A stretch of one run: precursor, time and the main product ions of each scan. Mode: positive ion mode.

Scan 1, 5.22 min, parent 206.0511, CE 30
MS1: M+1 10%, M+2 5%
130.0652: 100.0
155.0604: 5.3
156.0682: 11.1
161.0295: 3.7
162.0372: 9.4
189.0481: 25.1
206.0488: 5.3

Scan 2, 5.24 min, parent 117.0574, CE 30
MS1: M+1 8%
66.0466: 2.1
89.0387: 1.3
90.0465: 7.4
117.0574: 100.0

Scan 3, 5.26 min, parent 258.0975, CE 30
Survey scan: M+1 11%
96.0444: 100.0

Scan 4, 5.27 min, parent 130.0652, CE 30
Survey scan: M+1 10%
103.0544: 2.9
130.0652: 100.0

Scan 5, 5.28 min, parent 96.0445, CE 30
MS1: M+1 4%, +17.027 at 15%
68.0497: 3.8
96.0445: 100.0

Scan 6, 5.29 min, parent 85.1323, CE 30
55.0182: 16.3
57.0338: 100.0

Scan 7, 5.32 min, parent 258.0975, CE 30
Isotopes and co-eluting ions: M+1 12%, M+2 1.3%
96.0445: 100.0

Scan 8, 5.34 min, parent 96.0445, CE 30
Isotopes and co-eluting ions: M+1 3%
68.0497: 3.7
96.0444: 100.0

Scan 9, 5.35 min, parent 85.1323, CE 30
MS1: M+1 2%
66.1155: 52.8
68.1296: 100.0
85.1322: 44.0

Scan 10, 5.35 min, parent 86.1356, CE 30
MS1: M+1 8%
58.0655: 100.0
69.0703: 91.3

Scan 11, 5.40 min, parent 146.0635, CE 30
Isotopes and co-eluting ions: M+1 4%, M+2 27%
55.0545: 41.0
61.0108: 41.4
65.0058: 10.2
81.0336: 5.7
82.0653: 28.2
86.1012: 5.5
87.0265: 26.9
98.0601: 25.5
101.0419: 29.4
121.9663: 6.5
146.0614: 100.0

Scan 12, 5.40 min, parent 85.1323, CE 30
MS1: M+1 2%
66.1155: 51.6
68.1296: 100.0
85.1323: 46.0

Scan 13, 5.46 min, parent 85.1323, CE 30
55.0183: 13.4
57.0339: 100.0

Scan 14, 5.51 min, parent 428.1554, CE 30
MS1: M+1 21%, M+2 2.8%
70.0652: 2.3
88.0757: 100.0

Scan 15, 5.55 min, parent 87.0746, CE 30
70.0653: 100.0

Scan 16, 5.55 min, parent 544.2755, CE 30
70.0652: 2.3
88.0758: 100.0

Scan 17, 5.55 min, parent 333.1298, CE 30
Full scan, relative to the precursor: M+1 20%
59.0607: 100.0

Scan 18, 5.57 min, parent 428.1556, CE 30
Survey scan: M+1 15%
70.0653: 2.7
88.0758: 100.0
179.1102: 2.5

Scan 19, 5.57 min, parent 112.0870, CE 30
70.0653: 100.0

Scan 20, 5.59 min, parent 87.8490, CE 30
68.0496: 3.2
70.0653: 100.0

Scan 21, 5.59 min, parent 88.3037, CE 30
68.0496: 2.5
70.0653: 100.0

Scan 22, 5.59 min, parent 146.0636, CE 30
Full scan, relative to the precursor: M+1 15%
55.0547: 25.4
57.0747: 4.2
61.0109: 11.3
82.0653: 19.6
85.8880: 4.9
87.0264: 18.8
98.0603: 8.1
101.0422: 10.5
118.0652: 7.4
146.0614: 100.0

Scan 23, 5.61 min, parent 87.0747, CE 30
70.0653: 100.0

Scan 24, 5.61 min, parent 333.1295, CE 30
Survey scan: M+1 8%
59.0607: 100.0

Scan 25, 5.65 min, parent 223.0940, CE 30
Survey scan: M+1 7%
112.0505: 100.0

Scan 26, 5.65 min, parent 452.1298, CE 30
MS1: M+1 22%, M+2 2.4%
112.0506: 100.0
161.0632: 4.5
179.0739: 4.2
290.0862: 4.0

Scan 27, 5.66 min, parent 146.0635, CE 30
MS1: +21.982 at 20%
55.0545: 38.8
55.9580: 8.2
61.0107: 37.5
82.0652: 39.6
86.0962: 10.4
87.0263: 19.2
88.0755: 16.2
98.0599: 18.0
101.0418: 51.8
122.9695: 10.2
146.0620: 100.0

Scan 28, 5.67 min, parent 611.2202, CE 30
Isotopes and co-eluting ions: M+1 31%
112.0506: 100.0

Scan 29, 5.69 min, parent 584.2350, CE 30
112.0506: 100.0
189.0916: 6.8
215.0704: 2.6
233.0811: 41.1
251.0925: 5.9

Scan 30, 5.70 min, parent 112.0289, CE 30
69.0448: 37.9
94.0401: 13.2
95.0241: 100.0

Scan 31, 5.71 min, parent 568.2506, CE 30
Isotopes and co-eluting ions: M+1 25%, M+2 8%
112.0506: 100.0

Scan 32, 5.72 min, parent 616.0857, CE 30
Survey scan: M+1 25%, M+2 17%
71.9904: 2.5
82.0652: 4.5
85.0285: 8.2
87.0264: 7.0
97.0285: 2.1
127.0391: 3.5
128.0529: 12.4
130.0686: 16.9
132.0478: 100.0
145.0495: 3.8
178.0356: 3.4
194.0128: 2.8
212.0235: 2.9
374.0762: 7.2

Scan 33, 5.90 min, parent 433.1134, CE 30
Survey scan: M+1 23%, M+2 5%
287.0551: 100.0

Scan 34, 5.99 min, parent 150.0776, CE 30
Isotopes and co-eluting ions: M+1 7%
150.0490: 0.7
150.0776: 100.0
150.0996: 0.6

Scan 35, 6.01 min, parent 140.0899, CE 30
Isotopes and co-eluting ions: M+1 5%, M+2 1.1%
95.0683: 0.5
96.0442: 0.6
97.0841: 7.2
113.0790: 2.2
140.0898: 100.0

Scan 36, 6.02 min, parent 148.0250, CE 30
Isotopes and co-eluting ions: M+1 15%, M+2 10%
61.0110: 53.3
68.0497: 100.0
69.0575: 2.8
80.9829: 27.0
100.0218: 13.3
115.0453: 5.8
120.0560: 4.5
120.0653: 2.1
148.0231: 59.7

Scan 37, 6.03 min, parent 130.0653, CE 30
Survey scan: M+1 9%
103.0544: 3.1
130.0652: 100.0

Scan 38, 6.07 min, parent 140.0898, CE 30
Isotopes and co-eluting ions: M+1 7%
95.0683: 0.8
97.0841: 7.1
113.0788: 2.0
140.0899: 100.0

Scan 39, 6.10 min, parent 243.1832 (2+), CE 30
62.0603: 18.5
81.0699: 6.7
84.0811: 2.8
102.0915: 100.0
123.1169: 32.8
128.1071: 3.9
140.0707: 3.1
243.1830: 82.7
302.1966: 52.7
303.2006: 4.4
424.3066: 10.5

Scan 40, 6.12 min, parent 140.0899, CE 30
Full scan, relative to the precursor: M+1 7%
97.0841: 6.7
113.0788: 2.3
140.0898: 100.0

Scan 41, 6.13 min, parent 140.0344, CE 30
97.0841: 100.0
113.0788: 30.7
140.0352: 18.5

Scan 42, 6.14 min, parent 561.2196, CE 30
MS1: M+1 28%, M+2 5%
60.0559: 100.0

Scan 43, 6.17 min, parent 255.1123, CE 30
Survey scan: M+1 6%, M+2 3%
60.0559: 100.0
124.0394: 7.0
132.0479: 2.0

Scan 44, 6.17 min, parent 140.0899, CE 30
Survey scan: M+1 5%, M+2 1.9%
97.0841: 6.9
113.0789: 2.6
140.0898: 100.0

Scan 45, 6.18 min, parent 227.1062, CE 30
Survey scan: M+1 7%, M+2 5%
196.0639: 100.0

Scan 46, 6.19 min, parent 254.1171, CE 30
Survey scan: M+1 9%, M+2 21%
59.0607: 100.0

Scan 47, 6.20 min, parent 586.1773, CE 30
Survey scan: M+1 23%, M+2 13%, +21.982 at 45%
196.0640: 100.0
391.1203: 7.2

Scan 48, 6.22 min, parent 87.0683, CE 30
55.4154: 83.8
58.4321: 72.4
70.0652: 100.0

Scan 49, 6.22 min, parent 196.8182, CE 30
100.0758: 34.5
101.0791: 100.0
115.0949: 44.8
153.0408: 15.4

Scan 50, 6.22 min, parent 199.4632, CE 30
71.0685: 8.5
100.0758: 27.7
101.0792: 100.0
110.0070: 8.2
115.0949: 48.6
155.0367: 12.5

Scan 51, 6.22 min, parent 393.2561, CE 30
196.0640: 100.0
197.0671: 10.8
198.0594: 80.5

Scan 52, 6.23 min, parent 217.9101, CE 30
114.0914: 100.0

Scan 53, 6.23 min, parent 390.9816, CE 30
196.0639: 100.0

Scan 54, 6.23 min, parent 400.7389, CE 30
63.5900: 51.9
66.9958: 50.3
69.5953: 45.5
121.5025: 59.2
178.4411: 66.6
218.0262: 100.0

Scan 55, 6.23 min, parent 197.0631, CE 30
100.0758: 1.8
101.0792: 5.1
115.0950: 2.7
153.0410: 0.9
197.0667: 100.0

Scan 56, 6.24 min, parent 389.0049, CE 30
52.7491: 10.7
57.2000: 9.9
63.8455: 12.0
83.5947: 10.4
89.8070: 10.3
136.2232: 11.7
136.2351: 13.9
143.7386: 11.7
171.7289: 9.9
194.1548: 100.0
196.0639: 18.1
211.4063: 10.1

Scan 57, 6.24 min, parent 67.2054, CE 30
52.1549: 100.0

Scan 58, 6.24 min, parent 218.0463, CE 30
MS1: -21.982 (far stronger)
114.0911: 2.6
218.0460: 100.0

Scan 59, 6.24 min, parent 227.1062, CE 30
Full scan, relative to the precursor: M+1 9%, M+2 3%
196.0640: 100.0

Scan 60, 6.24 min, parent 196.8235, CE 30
100.0758: 35.4
101.0792: 100.0
108.0115: 8.4
115.0948: 43.2
153.0412: 18.4

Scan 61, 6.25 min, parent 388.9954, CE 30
96.0285: 9.8
194.0476: 9.6
194.1542: 100.0
196.0628: 12.7
217.2737: 35.4
335.4137: 8.9

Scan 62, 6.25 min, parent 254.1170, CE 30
59.0607: 100.0

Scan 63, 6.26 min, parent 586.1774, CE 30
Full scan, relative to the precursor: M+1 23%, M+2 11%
196.0640: 100.0
391.1208: 8.5

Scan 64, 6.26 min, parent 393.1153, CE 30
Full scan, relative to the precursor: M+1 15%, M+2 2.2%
196.0640: 100.0
197.0672: 10.2
198.0593: 80.1

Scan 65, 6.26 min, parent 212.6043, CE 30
50.3376: 9.1
51.9662: 11.4
99.7627: 9.5
113.7306: 9.8
196.0645: 100.0

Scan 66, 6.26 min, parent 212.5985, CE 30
58.6378: 9.2
64.9484: 8.5
85.1922: 9.3
86.2462: 9.0
176.7285: 10.3
196.0636: 100.0

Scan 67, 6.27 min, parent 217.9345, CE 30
114.0915: 100.0

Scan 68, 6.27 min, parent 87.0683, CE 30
50.2366: 100.0
57.5696: 94.3
60.5978: 90.3
65.0945: 98.5
74.1209: 86.7

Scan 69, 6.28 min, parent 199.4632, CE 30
71.0684: 9.9
100.0758: 27.8
101.0792: 100.0
110.0068: 8.9
115.0949: 47.4
154.0327: 8.1
155.0365: 12.8

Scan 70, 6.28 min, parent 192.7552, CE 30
91.9275: 3.1
105.0701: 24.3
133.0649: 41.9
161.0597: 100.0
181.1977: 3.1
190.8526: 3.5

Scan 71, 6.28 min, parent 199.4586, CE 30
71.0685: 10.5
100.0758: 30.8
101.0792: 100.0
110.0066: 8.5
115.0949: 48.8
155.0358: 12.7

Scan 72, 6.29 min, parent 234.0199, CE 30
141.8785: 0.5
234.0200: 100.0

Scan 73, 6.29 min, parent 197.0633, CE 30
100.0758: 2.1
101.0792: 5.3
115.0950: 2.6
152.0376: 0.5
153.0415: 0.9
197.0668: 100.0

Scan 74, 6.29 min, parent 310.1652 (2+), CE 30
59.0733: 3.4
114.5652: 4.4
126.0676: 3.5
144.1016: 2.4
175.0391: 2.2
207.0652: 3.7
251.0914: 100.0
252.0949: 8.3
310.1648: 71.3
332.1255: 11.7

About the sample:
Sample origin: Arabidopsis thaliana
MS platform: Thermo Q Exactive HF hybrid Orbitrap
Material: plant tissue
Method: HILIC amide, positive mode
Data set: Arabidopsis Nit1 knockout metabolomics
